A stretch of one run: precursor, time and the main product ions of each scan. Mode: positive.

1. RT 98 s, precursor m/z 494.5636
mz:494.5663; rel_int:1.00
mz:477.0261; rel_int:0.06
mz:468.8985; rel_int:0.04
mz:467.8014; rel_int:0.05
mz:437.1486; rel_int:0.06
mz:435.2056; rel_int:0.07
mz:431.0064; rel_int:0.10
mz:390.2525; rel_int:0.08
mz:378.9934; rel_int:0.06
mz:357.8831; rel_int:0.05
mz:353.1378; rel_int:0.06
mz:351.2576; rel_int:0.08
mz:321.1358; rel_int:0.07
mz:307.1871; rel_int:0.04
mz:273.1132; rel_int:0.05
mz:270.3110; rel_int:0.33
mz:253.1370; rel_int:0.05
mz:211.0999; rel_int:0.08
mz:210.0844; rel_int:0.06
mz:206.8840; rel_int:0.04
mz:203.0561; rel_int:0.06
mz:197.0086; rel_int:0.08
mz:185.0743; rel_int:0.08
mz:184.9716; rel_int:0.05
mz:184.0716; rel_int:0.18
mz:159.8969; rel_int:0.06
mz:156.9818; rel_int:0.08
mz:138.0106; rel_int:0.07
mz:124.0816; rel_int:0.05
mz:86.0999; rel_int:0.09

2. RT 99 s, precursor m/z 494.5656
mz:494.5643; rel_int:1.00
mz:491.7747; rel_int:0.03
mz:472.4264; rel_int:0.09
mz:450.3434; rel_int:0.04
mz:446.2691; rel_int:0.04
mz:417.8524; rel_int:0.05
mz:380.1438; rel_int:0.04
mz:379.2064; rel_int:0.08
mz:374.0522; rel_int:0.04
mz:362.7925; rel_int:0.03
mz:347.1231; rel_int:0.05
mz:345.7282; rel_int:0.05
mz:332.1872; rel_int:0.07
mz:323.3304; rel_int:0.05
mz:316.2279; rel_int:0.06
mz:313.2690; rel_int:0.08
mz:293.2587; rel_int:0.04
mz:284.8635; rel_int:0.03
mz:270.3208; rel_int:0.05
mz:270.3145; rel_int:0.05
mz:236.1320; rel_int:0.07
mz:209.9808; rel_int:0.05
mz:198.9695; rel_int:0.05
mz:184.0733; rel_int:0.21
mz:184.0319; rel_int:0.05
mz:184.0103; rel_int:0.04
mz:177.1003; rel_int:0.05
mz:164.9332; rel_int:0.06
mz:152.1454; rel_int:0.04
mz:150.0634; rel_int:0.06
mz:146.0554; rel_int:0.06
mz:124.9934; rel_int:0.04

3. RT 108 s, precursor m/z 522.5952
mz:522.5950; rel_int:1.00
mz:520.5926; rel_int:0.07
mz:520.5609; rel_int:0.11
mz:500.2707; rel_int:0.09
mz:420.3144; rel_int:0.08
mz:412.0818; rel_int:0.07
mz:387.2150; rel_int:0.09
mz:350.3652; rel_int:0.15
mz:339.3339; rel_int:0.09
mz:339.2852; rel_int:0.17
mz:333.1299; rel_int:0.09
mz:327.1880; rel_int:0.07
mz:326.1138; rel_int:0.15
mz:304.1391; rel_int:0.10
mz:276.1704; rel_int:0.10
mz:270.3168; rel_int:0.08
mz:264.3215; rel_int:0.10
mz:241.9037; rel_int:0.09
mz:230.1434; rel_int:0.09
mz:227.2065; rel_int:0.09
mz:192.8704; rel_int:0.08
mz:184.0735; rel_int:0.12
mz:180.8073; rel_int:0.08
mz:156.0666; rel_int:0.08
mz:129.1298; rel_int:0.12
mz:111.1196; rel_int:0.10
mz:109.1045; rel_int:0.09
mz:98.9832; rel_int:0.09
mz:97.1034; rel_int:0.09

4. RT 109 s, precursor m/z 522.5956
mz:522.5964; rel_int:1.00
mz:506.2110; rel_int:0.06
mz:504.2762; rel_int:0.05
mz:483.7712; rel_int:0.05
mz:421.2362; rel_int:0.07
mz:413.2652; rel_int:0.06
mz:399.2181; rel_int:0.05
mz:385.3710; rel_int:0.05
mz:369.3880; rel_int:0.05
mz:353.2389; rel_int:0.05
mz:349.1410; rel_int:0.06
mz:348.3540; rel_int:0.05
mz:344.2367; rel_int:0.05
mz:341.3074; rel_int:0.08
mz:340.2868; rel_int:0.06
mz:339.2980; rel_int:0.08
mz:337.1186; rel_int:0.07
mz:289.0764; rel_int:0.06
mz:283.2621; rel_int:0.06
mz:280.0992; rel_int:0.06
mz:270.3103; rel_int:0.08
mz:250.1163; rel_int:0.06
mz:237.1321; rel_int:0.05
mz:227.2066; rel_int:0.07
mz:218.0654; rel_int:0.05
mz:217.0948; rel_int:0.10
mz:196.8637; rel_int:0.08
mz:193.1135; rel_int:0.06
mz:192.0624; rel_int:0.05
mz:185.0717; rel_int:0.06
mz:184.0756; rel_int:0.18
mz:171.1122; rel_int:0.08
mz:162.0788; rel_int:0.06
mz:155.0080; rel_int:0.06
mz:152.8795; rel_int:0.08
mz:133.0858; rel_int:0.07

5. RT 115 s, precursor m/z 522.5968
mz:522.5958; rel_int:1.00
mz:520.5760; rel_int:0.05
mz:519.2466; rel_int:0.03
mz:476.3580; rel_int:0.03
mz:465.2383; rel_int:0.03
mz:438.5090; rel_int:0.05
mz:431.3493; rel_int:0.06
mz:419.2271; rel_int:0.03
mz:412.9662; rel_int:0.03
mz:396.7989; rel_int:0.03
mz:385.1837; rel_int:0.04
mz:383.2198; rel_int:0.04
mz:371.2433; rel_int:0.06
mz:367.2782; rel_int:0.03
mz:353.2277; rel_int:0.03
mz:341.2924; rel_int:0.04
mz:339.2901; rel_int:0.03
mz:330.0820; rel_int:0.05
mz:313.1706; rel_int:0.03
mz:312.3514; rel_int:0.03
mz:298.3531; rel_int:0.04
mz:285.0717; rel_int:0.06
mz:270.3149; rel_int:0.07
mz:257.0998; rel_int:0.04
mz:239.1199; rel_int:0.05
mz:211.0885; rel_int:0.04
mz:184.1075; rel_int:0.04
mz:184.0714; rel_int:0.07
mz:183.1727; rel_int:0.04
mz:181.1042; rel_int:0.03
mz:175.0350; rel_int:0.04
mz:158.0247; rel_int:0.05
mz:155.0080; rel_int:0.05
mz:135.0052; rel_int:0.04
mz:117.0858; rel_int:0.06
mz:86.1023; rel_int:0.06

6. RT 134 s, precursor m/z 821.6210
mz:818.5978; rel_int:0.09
mz:766.5538; rel_int:0.07
mz:765.5753; rel_int:0.09
mz:764.5649; rel_int:0.08
mz:763.5574; rel_int:0.09
mz:760.5317; rel_int:0.08
mz:759.5186; rel_int:0.10
mz:758.5354; rel_int:0.06
mz:752.5286; rel_int:0.05
mz:697.5063; rel_int:0.05
mz:661.4909; rel_int:0.06
mz:649.2112; rel_int:0.06
mz:641.6105; rel_int:0.07
mz:637.5735; rel_int:0.05
mz:636.5298; rel_int:0.06
mz:634.5403; rel_int:0.07
mz:633.5391; rel_int:0.05
mz:618.5908; rel_int:0.06
mz:583.5060; rel_int:0.06
mz:557.1639; rel_int:0.05
mz:547.4792; rel_int:0.06
mz:535.7376; rel_int:0.05
mz:405.2985; rel_int:0.05
mz:399.1865; rel_int:0.06
mz:279.2616; rel_int:0.06
mz:262.0610; rel_int:0.05
mz:222.0109; rel_int:0.05
mz:185.0755; rel_int:0.10
mz:184.0735; rel_int:1.00
mz:146.9844; rel_int:0.10
mz:123.1159; rel_int:0.06
mz:107.9635; rel_int:0.05
mz:104.1111; rel_int:0.06
mz:102.0886; rel_int:0.07
mz:86.0942; rel_int:0.12
mz:85.0995; rel_int:0.06

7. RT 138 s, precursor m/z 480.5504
mz:480.5488; rel_int:1.00
mz:473.2478; rel_int:0.05
mz:464.5053; rel_int:0.04
mz:461.2207; rel_int:0.09
mz:457.0293; rel_int:0.04
mz:421.2198; rel_int:0.10
mz:411.2188; rel_int:0.05
mz:340.3015; rel_int:0.08
mz:337.1001; rel_int:0.08
mz:324.1317; rel_int:0.05
mz:318.9168; rel_int:0.10
mz:301.0650; rel_int:0.06
mz:295.1375; rel_int:0.10
mz:273.0903; rel_int:0.08
mz:257.3006; rel_int:0.09
mz:256.2621; rel_int:0.06
mz:255.2829; rel_int:0.08
mz:239.1506; rel_int:0.07
mz:233.2268; rel_int:0.10
mz:228.2715; rel_int:0.05
mz:223.9402; rel_int:0.12
mz:184.8848; rel_int:0.11
mz:168.9994; rel_int:0.08
mz:161.0125; rel_int:0.07
mz:129.0801; rel_int:0.10

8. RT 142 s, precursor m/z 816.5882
mz:816.5903; rel_int:0.23
mz:814.6703; rel_int:0.06
mz:814.5710; rel_int:0.08
mz:813.6758; rel_int:0.08
mz:762.4803; rel_int:0.05
mz:759.5425; rel_int:0.09
mz:759.5281; rel_int:0.07
mz:758.5249; rel_int:0.11
mz:757.5154; rel_int:0.28
mz:757.4440; rel_int:0.06
mz:756.5473; rel_int:0.06
mz:756.4760; rel_int:0.05
mz:649.9504; rel_int:0.05
mz:639.4316; rel_int:0.05
mz:637.6132; rel_int:0.05
mz:634.5721; rel_int:0.05
mz:634.5154; rel_int:0.09
mz:633.5081; rel_int:0.09
mz:584.4952; rel_int:0.04
mz:463.2209; rel_int:0.04
mz:393.3178; rel_int:0.04
mz:302.8024; rel_int:0.05
mz:193.0389; rel_int:0.04
mz:189.1040; rel_int:0.05
mz:185.0766; rel_int:0.13
mz:184.0730; rel_int:1.00
mz:183.1350; rel_int:0.05
mz:147.9885; rel_int:0.06
mz:146.9821; rel_int:0.08
mz:145.1008; rel_int:0.05
mz:137.1316; rel_int:0.05
mz:135.1152; rel_int:0.06
mz:105.1094; rel_int:0.05
mz:97.0995; rel_int:0.05
mz:95.0825; rel_int:0.04
mz:83.0887; rel_int:0.06

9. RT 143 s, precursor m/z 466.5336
mz:466.5321; rel_int:1.00
mz:463.3019; rel_int:0.06
mz:452.0154; rel_int:0.05
mz:426.2199; rel_int:0.08
mz:425.7645; rel_int:0.07
mz:407.2092; rel_int:0.08
mz:361.1660; rel_int:0.07
mz:351.1643; rel_int:0.12
mz:321.1321; rel_int:0.04
mz:299.0744; rel_int:0.08
mz:292.0276; rel_int:0.06
mz:272.1645; rel_int:0.04
mz:243.2876; rel_int:0.07
mz:242.8475; rel_int:0.05
mz:242.2784; rel_int:0.11
mz:213.1962; rel_int:0.13
mz:195.9692; rel_int:0.09
mz:191.0937; rel_int:0.10
mz:134.9612; rel_int:0.04
mz:133.0833; rel_int:0.05
mz:89.0586; rel_int:0.15

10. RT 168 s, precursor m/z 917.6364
mz:917.6313; rel_int:1.00
mz:914.7144; rel_int:0.19
mz:877.6706; rel_int:0.21
mz:874.9518; rel_int:0.23
mz:874.7813; rel_int:0.18
mz:804.6559; rel_int:0.19
mz:804.5466; rel_int:0.20
mz:789.5497; rel_int:0.23
mz:784.5615; rel_int:0.23
mz:782.5527; rel_int:0.31
mz:729.0894; rel_int:0.22
mz:727.6515; rel_int:0.21
mz:723.5657; rel_int:0.26
mz:683.0030; rel_int:0.18
mz:661.4849; rel_int:0.21
mz:630.9691; rel_int:0.18
mz:615.7914; rel_int:0.23
mz:594.7087; rel_int:0.22
mz:586.5055; rel_int:0.22
mz:577.5229; rel_int:0.19
mz:555.7001; rel_int:0.20
mz:504.6865; rel_int:0.23
mz:503.8116; rel_int:0.18
mz:407.1662; rel_int:0.26
mz:379.2488; rel_int:0.25
mz:354.1246; rel_int:0.20
mz:352.1223; rel_int:0.22
mz:351.1010; rel_int:0.42
mz:331.9770; rel_int:0.18
mz:307.1347; rel_int:0.28
mz:305.9872; rel_int:0.32
mz:287.0922; rel_int:0.19
mz:262.1186; rel_int:0.26
mz:189.0301; rel_int:0.23
mz:104.1090; rel_int:0.30
mz:99.0821; rel_int:0.30

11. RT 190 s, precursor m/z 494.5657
mz:494.5650; rel_int:1.00
mz:492.5411; rel_int:0.08
mz:484.9752; rel_int:0.06
mz:470.1574; rel_int:0.04
mz:406.3563; rel_int:0.05
mz:379.9315; rel_int:0.04
mz:351.2472; rel_int:0.04
mz:338.3686; rel_int:0.05
mz:322.1312; rel_int:0.05
mz:317.1201; rel_int:0.04
mz:309.1031; rel_int:0.09
mz:307.1063; rel_int:0.06
mz:301.2104; rel_int:0.05
mz:271.3245; rel_int:0.08
mz:271.3184; rel_int:0.05
mz:271.0448; rel_int:0.04
mz:270.3120; rel_int:0.05
mz:269.8679; rel_int:0.04
mz:253.9290; rel_int:0.05
mz:253.0411; rel_int:0.05
mz:233.0179; rel_int:0.04
mz:215.0847; rel_int:0.04
mz:184.8874; rel_int:0.08
mz:183.9541; rel_int:0.04
mz:182.8880; rel_int:0.05
mz:181.0939; rel_int:0.05
mz:179.1197; rel_int:0.05
mz:179.0824; rel_int:0.05
mz:164.0871; rel_int:0.05
mz:162.0917; rel_int:0.05
mz:135.0080; rel_int:0.05
mz:132.9897; rel_int:0.04
mz:120.9880; rel_int:0.04
mz:102.0928; rel_int:0.04
mz:100.9072; rel_int:0.04
mz:85.1033; rel_int:0.05

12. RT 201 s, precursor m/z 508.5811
mz:508.5770; rel_int:1.00
mz:506.5507; rel_int:0.07
mz:506.2868; rel_int:0.07
mz:474.0394; rel_int:0.09
mz:464.5118; rel_int:0.08
mz:381.3385; rel_int:0.10
mz:371.1619; rel_int:0.10
mz:343.1585; rel_int:0.07
mz:337.9584; rel_int:0.08
mz:323.9240; rel_int:0.13
mz:311.1333; rel_int:0.06
mz:300.8028; rel_int:0.14
mz:284.3247; rel_int:0.09
mz:283.2653; rel_int:0.09
mz:282.3089; rel_int:0.12
mz:281.1281; rel_int:0.06
mz:270.3116; rel_int:0.13
mz:268.2987; rel_int:0.09
mz:257.2622; rel_int:0.07
mz:256.2589; rel_int:0.10
mz:254.2579; rel_int:0.09
mz:241.2486; rel_int:0.08
mz:233.0841; rel_int:0.08
mz:226.9489; rel_int:0.08
mz:224.8812; rel_int:0.07
mz:216.0298; rel_int:0.11
mz:213.1033; rel_int:0.10
mz:210.0701; rel_int:0.09
mz:184.8905; rel_int:0.10
mz:178.0195; rel_int:0.06
mz:176.0701; rel_int:0.09
mz:168.8934; rel_int:0.09
mz:167.0436; rel_int:0.10
mz:148.9380; rel_int:0.08
mz:147.0083; rel_int:0.07
mz:146.9095; rel_int:0.06

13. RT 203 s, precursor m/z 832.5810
mz:830.5723; rel_int:0.13
mz:830.0381; rel_int:0.14
mz:771.4901; rel_int:0.46
mz:681.8356; rel_int:0.17
mz:631.5743; rel_int:0.15
mz:625.5040; rel_int:0.12
mz:590.8086; rel_int:0.12
mz:581.7739; rel_int:0.14
mz:518.9299; rel_int:0.14
mz:504.6694; rel_int:0.14
mz:503.0095; rel_int:0.13
mz:486.2450; rel_int:0.12
mz:476.2021; rel_int:0.12
mz:447.1644; rel_int:0.15
mz:429.0896; rel_int:0.19
mz:371.1593; rel_int:0.13
mz:357.1017; rel_int:0.12
mz:357.0615; rel_int:0.27
mz:356.0700; rel_int:0.25
mz:355.0700; rel_int:0.52
mz:324.0210; rel_int:0.12
mz:302.0629; rel_int:0.15
mz:299.0595; rel_int:0.47
mz:297.1562; rel_int:0.16
mz:287.1970; rel_int:0.13
mz:279.2682; rel_int:0.14
mz:239.1292; rel_int:0.16
mz:233.0220; rel_int:0.12
mz:225.0523; rel_int:0.12
mz:203.1782; rel_int:0.12
mz:184.0707; rel_int:1.00
mz:168.0499; rel_int:0.14
mz:148.0878; rel_int:0.13
mz:146.9782; rel_int:0.13
mz:129.9603; rel_int:0.14
mz:95.0847; rel_int:0.15

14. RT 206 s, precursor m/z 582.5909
mz:549.4764; rel_int:0.17
mz:538.5370; rel_int:0.14
mz:537.5797; rel_int:0.13
mz:537.5323; rel_int:0.25
mz:523.5909; rel_int:0.14
mz:415.2560; rel_int:0.12
mz:378.8235; rel_int:0.14
mz:357.1579; rel_int:0.11
mz:333.9688; rel_int:0.13
mz:331.1412; rel_int:0.12
mz:317.9769; rel_int:0.12
mz:311.3029; rel_int:0.17
mz:300.3099; rel_int:0.30
mz:299.3047; rel_int:0.61
mz:283.2830; rel_int:0.19
mz:282.3261; rel_int:0.12
mz:282.2751; rel_int:1.00
mz:281.2923; rel_int:0.29
mz:258.8208; rel_int:0.11
mz:255.9314; rel_int:0.13
mz:253.2828; rel_int:0.12
mz:252.9665; rel_int:0.14
mz:218.9264; rel_int:0.11
mz:216.9221; rel_int:0.13
mz:196.9307; rel_int:0.18
mz:192.8926; rel_int:0.12
mz:190.9731; rel_int:0.13
mz:184.8889; rel_int:0.23
mz:176.0649; rel_int:0.12
mz:162.9962; rel_int:0.11
mz:162.0459; rel_int:0.16
mz:143.1131; rel_int:0.17
mz:140.9028; rel_int:0.16
mz:139.0753; rel_int:0.12
mz:104.0077; rel_int:0.11
mz:96.9214; rel_int:0.12

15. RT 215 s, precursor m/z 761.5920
mz:706.5075; rel_int:0.07
mz:705.5092; rel_int:0.06
mz:639.4459; rel_int:0.07
mz:543.7958; rel_int:0.08
mz:415.1702; rel_int:0.08
mz:400.7283; rel_int:0.06
mz:362.7505; rel_int:0.07
mz:356.0686; rel_int:0.07
mz:349.1331; rel_int:0.06
mz:333.9392; rel_int:0.09
mz:330.1538; rel_int:0.07
mz:300.0066; rel_int:0.07
mz:280.2718; rel_int:0.07
mz:274.9591; rel_int:0.07
mz:260.9643; rel_int:0.08
mz:256.8286; rel_int:0.06
mz:242.9527; rel_int:0.07
mz:229.0197; rel_int:0.08
mz:226.9479; rel_int:0.15
mz:215.1452; rel_int:0.09
mz:190.9068; rel_int:0.08
mz:186.0761; rel_int:0.08
mz:185.0772; rel_int:0.21
mz:184.0720; rel_int:1.00
mz:183.9994; rel_int:0.08
mz:179.1058; rel_int:0.08
mz:177.1081; rel_int:0.07
mz:160.2036; rel_int:0.08
mz:158.0245; rel_int:0.08
mz:155.0771; rel_int:0.09
mz:148.1432; rel_int:0.06
mz:146.9817; rel_int:0.08
mz:140.8153; rel_int:0.07
mz:101.0687; rel_int:0.08
mz:83.9443; rel_int:0.08
mz:83.0832; rel_int:0.07

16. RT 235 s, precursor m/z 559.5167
mz:559.5178; rel_int:1.00
mz:556.5308; rel_int:0.08
mz:433.0647; rel_int:0.11
mz:413.2049; rel_int:0.08
mz:411.4247; rel_int:0.11
mz:385.8592; rel_int:0.14
mz:346.3573; rel_int:0.10
mz:320.8655; rel_int:0.10
mz:304.7950; rel_int:0.11
mz:300.1932; rel_int:0.09
mz:299.1196; rel_int:0.08
mz:288.1715; rel_int:0.10
mz:287.1465; rel_int:0.11
mz:286.9041; rel_int:0.09
mz:273.2121; rel_int:0.09
mz:269.9884; rel_int:0.08
mz:264.8618; rel_int:0.09
mz:249.1553; rel_int:0.10
mz:247.0199; rel_int:0.11
mz:242.9346; rel_int:0.08
mz:233.0419; rel_int:0.09
mz:231.9416; rel_int:0.10
mz:226.9515; rel_int:0.11
mz:198.8604; rel_int:0.09
mz:189.0194; rel_int:0.09
mz:175.0273; rel_int:0.10
mz:168.0370; rel_int:0.09
mz:162.9997; rel_int:0.17
mz:162.0527; rel_int:0.11
mz:158.9634; rel_int:0.08
mz:147.0157; rel_int:0.08
mz:138.9090; rel_int:0.12
mz:135.0007; rel_int:0.12
mz:109.0071; rel_int:0.13
mz:106.0655; rel_int:0.09
mz:90.9760; rel_int:0.08

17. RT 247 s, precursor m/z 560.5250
mz:560.5185; rel_int:1.00
mz:475.0229; rel_int:0.16
mz:447.8584; rel_int:0.24
mz:433.3750; rel_int:0.19
mz:415.9045; rel_int:0.17
mz:373.9950; rel_int:0.17
mz:368.9337; rel_int:0.22
mz:368.7886; rel_int:0.17
mz:363.3724; rel_int:0.21
mz:358.9373; rel_int:0.17
mz:347.2495; rel_int:0.18
mz:342.7963; rel_int:0.15
mz:338.9536; rel_int:0.22
mz:325.9993; rel_int:0.17
mz:324.9127; rel_int:0.15
mz:306.9402; rel_int:0.16
mz:299.0249; rel_int:0.19
mz:272.2961; rel_int:0.16
mz:246.1926; rel_int:0.14
mz:234.8937; rel_int:0.14
mz:231.0796; rel_int:0.15
mz:226.9498; rel_int:0.40
mz:219.0706; rel_int:0.14
mz:216.9179; rel_int:0.20
mz:210.0473; rel_int:0.16
mz:200.9515; rel_int:0.16
mz:198.8591; rel_int:0.15
mz:190.9155; rel_int:0.17
mz:190.0240; rel_int:0.24
mz:189.0249; rel_int:0.16
mz:176.0637; rel_int:0.19
mz:162.9954; rel_int:0.18
mz:162.0510; rel_int:0.19
mz:135.0007; rel_int:0.24
mz:120.9879; rel_int:0.19
mz:80.9554; rel_int:0.22

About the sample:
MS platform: maXis
Sample: run type: blank; method: C18 reversed-phase, positive ESI, maXis qTOF
Data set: Cross Sectional CF Sputum Samples
